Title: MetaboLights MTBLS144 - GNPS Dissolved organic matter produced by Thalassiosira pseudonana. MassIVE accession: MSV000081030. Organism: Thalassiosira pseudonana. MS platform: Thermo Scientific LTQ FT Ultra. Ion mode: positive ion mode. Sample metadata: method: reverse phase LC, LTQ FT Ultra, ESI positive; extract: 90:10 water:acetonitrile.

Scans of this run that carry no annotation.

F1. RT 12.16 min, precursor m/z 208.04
73.1043 / 68
89.0415 / 393
107.1254 / 47
127.1111 / 753
131.0277 / 40
133.1479 / 364
137.0343 / 30
145.1233 / 226
147.1647 / 28
148.9635 / 26
151.0550 / 873
152.1536 / 55
155.1761 / 26
161.1309 / 353
162.1016 / 51
163.2136 / 39
164.0756 / 27
165.1342 / 71
166.0350 / 254
166.8392 / 999
173.0757 / 26
177.1777 / 49
184.9173 / 21

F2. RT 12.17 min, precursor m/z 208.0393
89.0196 / 700
100.1172 / 44
101.1196 / 33
119.0629 / 21
125.0397 / 28
127.1493 / 849
131.1164 / 91
133.1337 / 549
134.1365 / 39
138.8914 / 20
145.0776 / 280
147.1298 / 35
149.1534 / 25
151.0502 / 762
152.0972 / 67
153.8191 / 24
160.9654 / 585
162.0188 / 91
164.1580 / 75
165.1684 / 30
165.9889 / 345
166.8590 / 999
179.0263 / 79

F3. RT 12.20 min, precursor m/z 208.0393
89.0237 / 603
119.0909 / 37
125.0882 / 32
127.1221 / 762
131.0987 / 83
133.0199 / 628
139.1272 / 26
145.0331 / 308
147.0966 / 34
148.1039 / 22
148.9560 / 53
151.0460 / 934
161.0227 / 509
162.0302 / 69
163.1147 / 74
165.0741 / 87
166.0247 / 250
166.8856 / 999
171.0910 / 44
178.0944 / 27
179.0887 / 37
180.1014 / 35

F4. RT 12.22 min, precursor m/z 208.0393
89.0655 / 554
100.0800 / 40
127.0647 / 595
131.0974 / 44
133.0292 / 742
133.9893 / 21
145.1386 / 335
146.0364 / 22
147.1067 / 33
151.0959 / 999
151.9980 / 77
153.0519 / 20
161.0237 / 346
162.0505 / 56
163.8448 / 30
165.2121 / 77
166.1470 / 330
166.9014 / 661
170.9524 / 32
172.9222 / 29
178.8441 / 59
186.8008 / 22

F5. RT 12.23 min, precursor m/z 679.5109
209.1817 / 406
210.1971 / 276
226.2103 / 199
227.2052 / 64
228.0376 / 50
308.1846 / 39
309.3018 / 130
326.3210 / 486
327.3141 / 92
335.1888 / 72
336.1917 / 580
337.1711 / 348
338.0901 / 42
417.3988 / 94
418.2702 / 37
434.3656 / 42
435.2798 / 727
436.3081 / 609
437.2619 / 115
452.3566 / 999
453.2834 / 417
454.2930 / 57
471.3727 / 55
534.4631 / 36
535.4446 / 60
544.3670 / 87
551.4850 / 34
552.4503 / 89
553.4488 / 34
561.4059 / 121
562.3854 / 570
563.3712 / 176
569.4181 / 127
570.6336 / 45
643.4286 / 830
644.4040 / 346

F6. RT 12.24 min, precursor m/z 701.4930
334.1815 / 24
419.3662 / 40
420.3358 / 22
431.3625 / 61
457.3497 / 114
458.3809 / 26
474.4261 / 48
475.2683 / 58
501.4197 / 39
532.4663 / 39
544.3927 / 23
558.3132 / 34
560.3954 / 22
573.3976 / 29
574.4061 / 72
575.5217 / 23
591.4390 / 169
592.4673 / 40
600.4346 / 24
602.3881 / 29
617.4420 / 39
639.5280 / 78
640.4992 / 59
641.5030 / 39
655.4443 / 72
656.4615 / 72
657.4850 / 322
658.5424 / 100
659.5090 / 63
665.3730 / 342
666.4235 / 183
667.2900 / 27
681.5129 / 23
683.3858 / 598
684.4267 / 125
701.4858 / 999

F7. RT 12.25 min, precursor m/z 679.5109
209.2023 / 318
210.1136 / 291
211.2461 / 35
226.2238 / 163
227.2408 / 82
228.2019 / 49
308.2632 / 36
309.1654 / 75
326.2548 / 416
327.3188 / 115
335.2192 / 65
336.1364 / 622
337.1888 / 257
338.1088 / 51
417.3372 / 107
418.3345 / 67
434.3874 / 57
435.2747 / 634
436.3012 / 615
437.2665 / 110
452.3024 / 999
453.3293 / 421
454.3313 / 62
534.4579 / 42
535.4398 / 64
544.4453 / 47
551.3888 / 38
552.4142 / 77
553.3992 / 34
561.5500 / 137
562.3607 / 512
563.3784 / 148
569.4601 / 118
570.4229 / 53
643.4477 / 718
644.4731 / 261

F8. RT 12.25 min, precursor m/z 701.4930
365.2827 / 67
419.4355 / 70
431.3857 / 39
433.3499 / 40
457.2516 / 178
458.2730 / 53
474.2383 / 66
475.3317 / 86
493.3622 / 45
518.3323 / 66
532.4766 / 66
540.3403 / 49
541.4059 / 78
542.3217 / 39
544.4791 / 42
558.4137 / 66
572.3608 / 40
573.3458 / 82
574.4050 / 126
575.3524 / 59
591.4393 / 254
592.4714 / 82
602.4745 / 66
617.4030 / 52
639.4700 / 108
640.5142 / 73
641.4459 / 38
655.5065 / 103
656.4508 / 102
657.5041 / 434
658.4490 / 148
659.5538 / 59
665.4785 / 482
666.4175 / 202
683.4479 / 999
684.5043 / 132

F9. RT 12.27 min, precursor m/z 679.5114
209.1411 / 376
210.0746 / 286
226.1746 / 189
227.1807 / 50
228.1396 / 53
309.1782 / 105
326.1847 / 420
327.2556 / 82
335.2255 / 69
336.1504 / 567
337.2131 / 269
338.1182 / 53
343.2850 / 26
417.2358 / 86
418.3396 / 45
434.3660 / 51
435.3223 / 691
436.2648 / 613
437.3064 / 82
452.3448 / 999
453.3840 / 374
454.2075 / 59
471.4589 / 28
534.4130 / 49
535.3780 / 73
544.3721 / 56
552.4363 / 71
553.3931 / 27
561.3325 / 111
562.3270 / 566
563.3292 / 181
569.4568 / 122
570.4165 / 47
617.4642 / 45
643.4263 / 749
644.3463 / 366

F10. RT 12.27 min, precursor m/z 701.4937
334.3191 / 47
348.1729 / 49
365.2376 / 48
419.3312 / 87
431.3651 / 67
457.3281 / 171
458.3488 / 56
474.3449 / 86
475.3636 / 111
476.2920 / 46
501.2336 / 51
518.3249 / 63
532.4822 / 84
540.4388 / 45
541.3911 / 56
573.4297 / 74
574.3989 / 123
575.4741 / 47
591.4229 / 194
592.4608 / 76
600.4483 / 61
601.4310 / 42
602.3387 / 47
617.4315 / 60
639.4397 / 105
640.4169 / 82
641.3068 / 53
655.4080 / 110
656.4041 / 102
657.4275 / 531
658.4597 / 174
659.5176 / 56
665.4641 / 506
666.4152 / 196
683.4487 / 999
684.4436 / 196

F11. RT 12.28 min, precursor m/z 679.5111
209.1208 / 337
210.1330 / 304
211.0833 / 30
226.1551 / 242
227.1814 / 86
228.0804 / 52
308.2250 / 51
309.2876 / 121
326.2436 / 491
327.2254 / 110
335.3112 / 69
336.1996 / 626
337.2195 / 323
343.2364 / 34
417.2705 / 65
418.3097 / 58
434.3987 / 46
435.2637 / 687
436.3220 / 709
437.2972 / 127
452.3461 / 999
453.3715 / 440
454.2784 / 60
471.3319 / 45
534.3569 / 85
535.2919 / 68
543.3236 / 33
544.3807 / 88
552.4663 / 79
561.2933 / 111
562.3013 / 508
563.2964 / 175
569.4631 / 140
570.2732 / 31
643.4523 / 734
644.4264 / 304

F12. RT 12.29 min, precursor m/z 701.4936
348.3212 / 58
365.2704 / 53
419.3609 / 63
431.2791 / 71
457.2335 / 223
458.2739 / 66
474.2822 / 99
475.3179 / 132
476.3512 / 57
501.2454 / 47
532.3515 / 59
541.3514 / 109
542.2734 / 47
558.3983 / 66
573.4332 / 68
574.4642 / 167
575.3109 / 44
591.3862 / 217
592.4407 / 75
600.2756 / 56
617.3162 / 76
638.6202 / 51
639.4004 / 158
640.5059 / 109
641.4471 / 46
655.3441 / 159
656.4783 / 71
657.4479 / 531
658.4522 / 198
659.4940 / 85
665.3708 / 495
666.4319 / 252
667.4710 / 50
673.3474 / 44
683.4385 / 999
684.4125 / 125

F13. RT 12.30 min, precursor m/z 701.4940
334.1839 / 19
348.1617 / 18
365.2219 / 20
419.2648 / 27
431.2925 / 21
457.3035 / 103
458.2736 / 41
474.3758 / 43
475.3392 / 57
501.2791 / 30
518.2645 / 39
532.3420 / 40
541.3944 / 37
558.2894 / 48
559.4529 / 25
573.4845 / 35
574.3882 / 68
575.4745 / 22
591.4762 / 136
592.4356 / 40
600.3699 / 24
617.4225 / 39
639.5115 / 59
640.4073 / 43
655.4347 / 46
656.4516 / 52
657.5109 / 258
658.4958 / 93
659.5317 / 40
665.3939 / 304
666.4998 / 125
681.4626 / 22
683.4659 / 501
684.4126 / 87
699.5994 / 19
701.4870 / 999

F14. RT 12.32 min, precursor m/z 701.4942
391.3700 / 44
419.2678 / 68
431.3175 / 89
457.3088 / 114
458.2781 / 43
474.3011 / 68
475.3115 / 173
476.2545 / 46
493.3525 / 57
532.4638 / 60
541.3388 / 50
542.3127 / 35
546.4756 / 38
558.3638 / 54
559.3644 / 40
560.2747 / 36
573.3555 / 43
574.3878 / 141
575.4543 / 47
591.4207 / 184
592.2720 / 62
602.3483 / 50
617.4518 / 57
639.4823 / 99
640.4408 / 93
641.5914 / 47
655.3674 / 62
656.4329 / 53
657.3950 / 489
658.4055 / 216
659.4114 / 80
665.4510 / 493
666.4525 / 204
681.5686 / 40
683.4733 / 999
684.4537 / 178

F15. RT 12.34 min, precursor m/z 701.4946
365.3220 / 51
419.1469 / 40
431.2346 / 55
457.3299 / 157
458.4119 / 69
474.2764 / 97
475.2645 / 87
493.2704 / 48
518.4229 / 50
532.3284 / 46
541.2453 / 34
542.2823 / 52
557.4093 / 37
560.3661 / 35
573.4249 / 69
574.4119 / 129
591.4147 / 273
592.3602 / 73
600.4255 / 45
601.4086 / 43
602.3705 / 33
617.4119 / 85
639.4480 / 108
640.4183 / 81
641.4169 / 64
655.3871 / 91
656.3763 / 74
657.4367 / 483
658.5095 / 121
659.4221 / 52
665.4840 / 493
666.4392 / 260
667.4968 / 38
681.4357 / 52
683.4315 / 999
684.4276 / 120

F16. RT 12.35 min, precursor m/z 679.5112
209.1925 / 357
210.1156 / 317
226.1742 / 206
227.1480 / 42
228.1029 / 61
308.2196 / 47
309.2473 / 121
326.2911 / 378
327.2758 / 68
335.1976 / 76
336.1935 / 603
337.1887 / 242
343.3267 / 29
417.3100 / 112
418.3180 / 40
434.3238 / 53
435.3047 / 621
436.2687 / 557
437.2426 / 114
452.2800 / 999
453.3413 / 390
454.2928 / 65
471.2695 / 46
534.4327 / 57
535.4026 / 60
544.3956 / 67
545.2387 / 29
552.4146 / 106
561.3751 / 134
562.3077 / 579
563.4039 / 157
569.4338 / 149
570.3616 / 34
617.4318 / 33
643.3890 / 731
644.3871 / 311

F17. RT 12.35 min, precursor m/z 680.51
209.1583 / 382
210.1528 / 314
211.1866 / 40
226.1336 / 177
227.1450 / 69
228.0985 / 68
308.2783 / 54
309.2417 / 112
326.2236 / 385
327.2876 / 92
335.2366 / 55
336.1861 / 622
337.1876 / 352
338.1829 / 37
417.2166 / 72
418.3145 / 50
434.2395 / 47
435.3161 / 783
436.2660 / 597
437.2679 / 146
452.3575 / 999
453.3521 / 435
454.3631 / 74
534.3632 / 53
535.3156 / 86
544.3763 / 80
545.2903 / 45
552.4045 / 81
553.3777 / 44
561.4218 / 94
562.3428 / 545
563.3943 / 245
569.4526 / 93
643.3590 / 666
644.4443 / 310
645.4623 / 59

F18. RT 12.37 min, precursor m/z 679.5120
209.1768 / 347
210.1118 / 242
226.1377 / 176
227.2080 / 60
228.1059 / 50
308.2535 / 29
309.2066 / 88
326.2775 / 418
327.2120 / 83
335.2638 / 63
336.1939 / 630
337.1946 / 316
343.4081 / 37
417.2162 / 111
418.1839 / 37
434.3143 / 48
435.2695 / 715
436.3199 / 619
437.2857 / 118
452.3323 / 999
453.3576 / 395
454.2856 / 69
471.3641 / 47
534.4603 / 81
535.3162 / 71
543.2897 / 39
544.4149 / 85
552.3893 / 82
553.3455 / 37
561.3160 / 127
562.3090 / 539
563.2853 / 140
569.4471 / 135
570.4589 / 46
643.4542 / 713
644.4042 / 266

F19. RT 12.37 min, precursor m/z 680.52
209.1681 / 363
210.1560 / 340
226.2502 / 167
227.1727 / 70
228.0649 / 49
308.2991 / 47
309.2408 / 102
310.3061 / 42
326.2894 / 405
327.3128 / 99
335.2268 / 45
336.1669 / 606
337.1656 / 289
417.3169 / 82
418.2607 / 59
435.2876 / 741
436.3530 / 636
437.2154 / 146
452.3308 / 999
453.2604 / 500
454.3927 / 113
471.3220 / 44
534.4487 / 53
535.4272 / 62
544.3025 / 65
552.3908 / 96
553.3589 / 67
561.4253 / 73
562.3992 / 600
563.3875 / 178
564.4241 / 60
569.4357 / 115
570.3902 / 48
643.4137 / 896
644.3920 / 321
645.4120 / 85

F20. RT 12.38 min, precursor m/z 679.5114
209.1967 / 332
210.1021 / 303
226.1364 / 169
227.1398 / 62
228.1043 / 44
309.2231 / 85
326.2642 / 411
327.2761 / 75
335.2849 / 79
336.1935 / 488
337.1721 / 309
338.1353 / 33
343.2715 / 45
417.2755 / 82
418.2597 / 47
434.4238 / 83
435.2857 / 648
436.3046 / 586
437.2018 / 121
452.3189 / 999
453.3358 / 436
454.2900 / 62
471.2225 / 46
534.4639 / 63
535.3627 / 58
544.2941 / 44
551.3727 / 25
552.4077 / 99
553.3734 / 30
561.3803 / 108
562.3677 / 443
563.3457 / 159
569.3625 / 152
570.2713 / 39
643.4085 / 712
644.3915 / 301

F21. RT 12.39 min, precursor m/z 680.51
209.1625 / 351
210.1044 / 312
211.0391 / 35
226.2064 / 211
227.1331 / 63
228.1606 / 83
309.2892 / 130
326.2465 / 425
327.2684 / 100
335.2725 / 99
336.2366 / 619
337.1985 / 328
338.2160 / 39
417.2915 / 94
418.3581 / 39
434.3494 / 78
435.3544 / 635
436.2552 / 565
437.2962 / 155
452.3232 / 999
453.3898 / 474
454.3224 / 84
471.3532 / 50
534.5065 / 40
535.3696 / 58
544.2860 / 58
552.2675 / 89
553.4253 / 41
561.4583 / 118
562.3259 / 558
563.3887 / 163
569.3728 / 107
570.4360 / 52
643.4053 / 735
644.3787 / 352
645.4187 / 70

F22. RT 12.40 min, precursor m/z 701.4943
334.2483 / 35
348.2931 / 57
360.0060 / 35
365.3302 / 53
419.2864 / 43
431.3573 / 45
433.3294 / 45
457.2288 / 165
458.2378 / 54
474.4016 / 60
475.1997 / 105
501.1958 / 78
518.2943 / 48
532.4395 / 43
540.4487 / 43
541.3843 / 50
546.3168 / 37
558.3653 / 48
573.3519 / 39
574.4008 / 141
575.3327 / 49
591.3686 / 190
592.4520 / 81
600.4147 / 41
617.4431 / 66
639.4624 / 127
640.4368 / 84
655.4476 / 75
656.4177 / 75
657.4874 / 434
658.4961 / 177
659.4570 / 78
665.4292 / 490
666.4442 / 199
683.4579 / 999
684.4448 / 165

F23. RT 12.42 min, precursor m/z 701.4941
348.0927 / 46
419.4248 / 49
431.3644 / 71
439.2479 / 48
457.2438 / 161
458.3720 / 46
474.3195 / 70
475.3296 / 127
493.3735 / 39
501.3022 / 86
518.3768 / 61
532.3680 / 59
540.2217 / 44
541.3328 / 44
544.2209 / 43
547.3826 / 40
558.4205 / 54
573.5444 / 71
574.4327 / 120
575.5406 / 45
584.2720 / 44
591.4400 / 254
592.4084 / 131
601.4160 / 39
617.4380 / 64
639.5259 / 146
640.4076 / 97
655.3669 / 109
656.2913 / 78
657.4340 / 485
658.4463 / 189
659.5051 / 78
665.4827 / 605
666.5184 / 223
683.4775 / 999
684.4273 / 167

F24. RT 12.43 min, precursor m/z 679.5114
209.1911 / 350
210.1376 / 277
211.1765 / 23
226.1789 / 194
227.1365 / 66
228.1308 / 50
308.2225 / 50
309.2192 / 111
326.2665 / 428
327.2320 / 88
335.2608 / 83
336.1371 / 578
337.1727 / 297
338.1724 / 25
343.4139 / 49
417.2518 / 85
418.2982 / 23
434.3484 / 50
435.3121 / 630
436.3060 / 595
437.2314 / 130
452.2514 / 999
452.7888 / 49
453.3600 / 456
454.1950 / 73
534.3990 / 55
535.3627 / 85
544.3676 / 60
552.3755 / 68
553.4953 / 45
561.3479 / 105
562.2851 / 556
563.3281 / 115
569.4409 / 150
643.4542 / 812
644.3892 / 330

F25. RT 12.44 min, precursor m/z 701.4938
348.2755 / 49
365.3855 / 36
419.2793 / 78
431.3039 / 46
457.3147 / 196
458.3260 / 53
459.4979 / 40
474.3284 / 82
475.1845 / 138
476.3079 / 62
501.2713 / 47
518.2968 / 46
532.3436 / 66
541.2925 / 41
557.3720 / 44
558.3688 / 52
559.4788 / 43
574.4148 / 144
591.4302 / 255
592.5048 / 69
600.4736 / 68
617.4307 / 67
618.4830 / 39
639.4741 / 111
640.3693 / 58
641.3604 / 53
655.4572 / 97
656.4422 / 92
657.5114 / 397
658.5014 / 191
659.5348 / 125
665.4694 / 536
666.4510 / 182
681.4232 / 44
683.4406 / 999
684.3303 / 243

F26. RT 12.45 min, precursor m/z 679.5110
209.1395 / 371
210.1248 / 242
211.0823 / 46
226.1988 / 182
227.1960 / 55
228.1804 / 49
308.3215 / 38
309.2551 / 119
326.2783 / 356
327.2131 / 92
335.3345 / 84
336.2431 / 438
337.1780 / 274
338.1531 / 36
417.3091 / 63
418.2585 / 52
434.3948 / 55
435.3535 / 574
436.2830 / 553
437.1776 / 78
452.3443 / 999
453.3426 / 330
454.3857 / 64
471.3469 / 36
534.5319 / 48
535.3865 / 86
544.2424 / 45
551.5446 / 35
552.3249 / 71
561.3561 / 100
562.3297 / 492
563.3978 / 171
569.4543 / 113
570.4643 / 49
643.4348 / 711
644.4692 / 214

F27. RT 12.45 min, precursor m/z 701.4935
348.2409 / 50
365.1809 / 37
419.3081 / 32
431.3302 / 49
457.3764 / 94
458.2843 / 26
474.2742 / 49
475.3933 / 65
476.3743 / 29
501.2378 / 44
518.2606 / 39
532.4293 / 51
540.3370 / 33
541.2729 / 54
546.3002 / 31
573.4749 / 38
574.3806 / 78
575.5590 / 25
591.3987 / 128
592.5927 / 54
600.5699 / 31
617.3218 / 38
639.5386 / 65
640.5131 / 36
641.5629 / 35
655.4303 / 36
656.4642 / 74
657.4710 / 331
658.5875 / 133
659.5069 / 42
665.4395 / 312
666.5061 / 129
681.4957 / 25
683.4950 / 629
684.3745 / 101
701.4897 / 999

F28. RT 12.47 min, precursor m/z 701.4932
249.2319 / 47
348.2431 / 61
365.2193 / 64
433.2267 / 51
457.3204 / 211
458.2798 / 88
474.3927 / 51
475.3141 / 88
501.3630 / 52
502.2355 / 47
518.3145 / 80
532.4516 / 62
540.5154 / 59
541.1827 / 83
547.3626 / 56
559.3393 / 71
573.3148 / 65
574.5125 / 122
575.3724 / 69
591.4732 / 255
592.5775 / 79
600.3943 / 54
602.6117 / 59
617.3348 / 47
639.4617 / 125
640.4857 / 88
655.4549 / 158
656.4106 / 107
657.4547 / 463
658.4263 / 211
659.4769 / 90
665.4773 / 634
666.4250 / 325
667.3250 / 78
683.4337 / 999
684.5571 / 222

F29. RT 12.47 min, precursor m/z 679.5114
209.1809 / 315
210.0888 / 278
226.1767 / 201
227.1856 / 82
228.1246 / 85
308.2654 / 57
309.2028 / 122
326.2674 / 445
327.2474 / 65
335.2427 / 40
336.1529 / 606
337.1621 / 287
417.3194 / 98
418.3957 / 44
434.4434 / 61
435.3124 / 695
436.3017 / 599
437.2574 / 103
452.3114 / 999
453.3380 / 488
454.2624 / 40
471.2323 / 54
534.4920 / 46
535.3832 / 66
544.3865 / 80
545.3409 / 41
551.4041 / 48
552.4385 / 106
553.3892 / 43
561.3594 / 108
562.3021 / 532
563.3759 / 146
569.3842 / 85
570.3064 / 41
643.4352 / 730
644.4533 / 312

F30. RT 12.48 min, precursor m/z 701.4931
348.2766 / 38
365.2623 / 40
457.2779 / 167
458.2397 / 59
474.2670 / 88
475.1908 / 49
501.2443 / 64
518.4283 / 47
532.5139 / 48
540.2714 / 48
541.4875 / 49
546.1700 / 40
556.4742 / 41
557.3786 / 57
558.3951 / 76
573.4535 / 45
574.3507 / 73
575.2369 / 40
591.4342 / 233
592.3400 / 60
600.2429 / 80
602.3415 / 49
639.3928 / 84
640.5506 / 41
641.3278 / 47
647.5892 / 39
655.4883 / 72
656.4749 / 63
657.4961 / 561
658.5123 / 217
659.5758 / 100
665.3967 / 478
666.4553 / 245
673.6771 / 36
683.4347 / 999
684.5309 / 204

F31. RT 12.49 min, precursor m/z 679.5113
209.1098 / 348
210.1667 / 252
226.1619 / 175
227.2099 / 70
228.0613 / 55
308.2636 / 49
309.2432 / 104
326.2672 / 462
327.2721 / 82
335.2349 / 73
336.2055 / 527
337.1785 / 281
338.1141 / 36
343.3495 / 34
417.2758 / 82
418.3394 / 34
434.3494 / 65
435.3228 / 599
436.3013 / 559
437.2831 / 101
452.3700 / 999
453.3105 / 400
454.3738 / 49
471.4280 / 39
534.3262 / 52
535.4113 / 57
544.3188 / 67
552.4180 / 101
553.5031 / 36
561.3325 / 127
562.3735 / 569
563.2952 / 156
569.3904 / 121
570.5524 / 39
643.4634 / 789
644.4434 / 271

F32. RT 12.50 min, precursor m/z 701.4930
348.2857 / 56
365.2601 / 49
431.2918 / 61
457.2849 / 154
458.3335 / 63
474.3012 / 85
475.3422 / 162
493.3379 / 50
501.4402 / 43
518.4069 / 58
532.3679 / 76
540.2923 / 57
541.4105 / 62
557.4589 / 42
558.2916 / 61
573.4360 / 74
574.4203 / 144
575.3702 / 54
591.4641 / 205
592.5477 / 98
600.3842 / 53
617.3942 / 49
639.4327 / 135
640.4925 / 75
641.4733 / 43
655.5154 / 92
656.4017 / 66
657.4982 / 431
658.4760 / 210
659.4572 / 92
665.4489 / 609
666.4887 / 243
667.4442 / 46
681.4935 / 64
683.3876 / 999
684.4792 / 176

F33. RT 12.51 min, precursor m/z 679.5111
209.1328 / 366
210.1469 / 315
226.1613 / 169
227.1422 / 42
228.1746 / 48
308.2518 / 36
309.3108 / 94
326.2929 / 409
327.2128 / 85
335.1656 / 79
336.1775 / 619
337.1439 / 333
338.1845 / 38
343.4105 / 41
417.3163 / 98
418.2625 / 47
434.2564 / 64
435.3141 / 625
436.2564 / 576
437.3452 / 86
452.3427 / 999
453.3315 / 417
454.3721 / 41
471.3958 / 48
534.4843 / 40
535.4287 / 76
543.3728 / 39
544.1591 / 72
551.6027 / 35
552.4195 / 59
561.3186 / 98
562.3411 / 599
563.3035 / 161
569.4053 / 153
643.4213 / 712
644.4438 / 303

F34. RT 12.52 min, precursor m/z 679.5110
209.1527 / 330
210.1375 / 323
226.1749 / 143
227.2027 / 57
228.1304 / 46
308.3320 / 60
309.1929 / 102
326.2606 / 377
327.2925 / 85
335.2552 / 69
336.1169 / 544
337.1492 / 298
338.2078 / 40
343.3637 / 31
417.2569 / 108
418.1900 / 48
434.3594 / 47
435.2806 / 597
436.2844 / 595
437.2526 / 102
452.3492 / 999
453.3000 / 474
454.1745 / 32
471.3615 / 41
534.3741 / 74
535.4721 / 62
544.3726 / 75
551.3882 / 32
552.4315 / 107
561.3530 / 130
562.3329 / 457
563.4009 / 162
569.4269 / 140
570.5663 / 46
643.4376 / 795
644.4044 / 308

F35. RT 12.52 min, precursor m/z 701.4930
348.1926 / 34
360.1328 / 44
431.3107 / 37
433.1408 / 38
457.2536 / 195
458.2076 / 46
474.3081 / 87
475.2611 / 92
476.2001 / 43
493.4264 / 38
501.3819 / 35
518.4592 / 43
532.4014 / 50
540.3096 / 33
541.2985 / 37
558.3346 / 46
573.3734 / 93
574.4531 / 128
591.4338 / 230
592.4799 / 68
602.2711 / 32
617.3578 / 57
618.3406 / 37
639.4586 / 107
640.4866 / 78
641.3986 / 42
655.4691 / 88
656.4594 / 82
657.4587 / 507
658.4437 / 195
659.4465 / 62
665.4724 / 529
666.4540 / 183
681.3154 / 46
683.4863 / 999
684.4644 / 173

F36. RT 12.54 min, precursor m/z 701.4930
348.3546 / 51
365.3746 / 34
419.2025 / 51
431.3360 / 64
457.2676 / 200
458.2476 / 56
474.3788 / 67
475.2271 / 58
493.4028 / 36
501.3590 / 36
518.3077 / 59
532.4714 / 58
540.3301 / 49
541.3645 / 68
573.4623 / 78
574.3456 / 118
591.3674 / 203
592.4890 / 92
600.4246 / 56
602.3579 / 46
617.3798 / 75
639.4586 / 140
640.4641 / 61
641.5651 / 53
654.6376 / 35
655.4424 / 97
656.4838 / 87
657.4323 / 431
658.4992 / 168
659.4583 / 87
660.4208 / 34
665.3518 / 456
666.4598 / 213
681.4869 / 36
683.4498 / 999
684.3953 / 163

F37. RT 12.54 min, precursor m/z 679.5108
209.1656 / 373
210.1160 / 316
226.2000 / 196
227.2027 / 39
228.0630 / 45
308.2478 / 58
309.1632 / 100
326.2674 / 416
327.2930 / 105
335.2185 / 84
336.1312 / 605
337.1605 / 301
337.9864 / 27
417.2458 / 108
418.2514 / 45
434.4722 / 55
435.2529 / 715
436.2764 / 579
437.3105 / 101
452.3041 / 999
453.3503 / 432
454.2359 / 56
534.4458 / 38
535.4051 / 85
543.1124 / 27
544.2222 / 62
552.3959 / 103
553.3868 / 65
561.3682 / 94
562.3085 / 545
563.3430 / 165
569.4048 / 115
570.5201 / 33
632.6910 / 28
643.4022 / 717
644.4156 / 334

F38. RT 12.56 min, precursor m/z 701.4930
334.2382 / 35
348.2937 / 33
365.2850 / 39
401.2555 / 36
419.2763 / 59
431.2291 / 43
457.2810 / 166
458.3101 / 51
474.2808 / 89
475.3031 / 94
493.3591 / 52
501.0960 / 52
518.3419 / 61
532.3638 / 50
540.3765 / 36
541.4087 / 56
558.3563 / 39
573.3865 / 53
574.5127 / 155
575.3954 / 38
591.4435 / 240
592.3971 / 71
600.2272 / 39
617.5496 / 78
639.4744 / 113
640.4010 / 64
654.6894 / 32
655.4357 / 107
656.4819 / 123
657.4745 / 407
658.5299 / 184
659.5020 / 56
665.4535 / 486
666.4286 / 248
683.4131 / 999
684.5208 / 189

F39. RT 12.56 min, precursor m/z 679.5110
209.1289 / 352
210.0928 / 308
226.1689 / 229
227.1630 / 62
228.2306 / 63
308.3225 / 52
309.2458 / 110
326.2002 / 321
327.2909 / 78
335.3665 / 70
336.1852 / 543
337.2076 / 316
338.1627 / 33
417.2232 / 84
418.3489 / 46
434.2738 / 62
435.2870 / 617
436.2419 / 506
437.3730 / 150
452.3322 / 999
453.4178 / 395
454.3130 / 79
534.3534 / 41
535.4102 / 82
543.2504 / 39
544.3342 / 66
551.4071 / 34
552.5137 / 109
553.4575 / 34
561.3837 / 134
562.3107 / 498
563.3136 / 192
569.5186 / 113
632.7869 / 38
643.4750 / 631
644.3862 / 268

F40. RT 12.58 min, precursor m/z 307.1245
152.0851 / 25
183.0273 / 407
184.0193 / 43
185.0373 / 866
186.0192 / 117
197.0905 / 93
201.0419 / 23
262.0274 / 210
263.0942 / 169
264.0790 / 35
275.1229 / 89
277.0674 / 999
278.0573 / 202
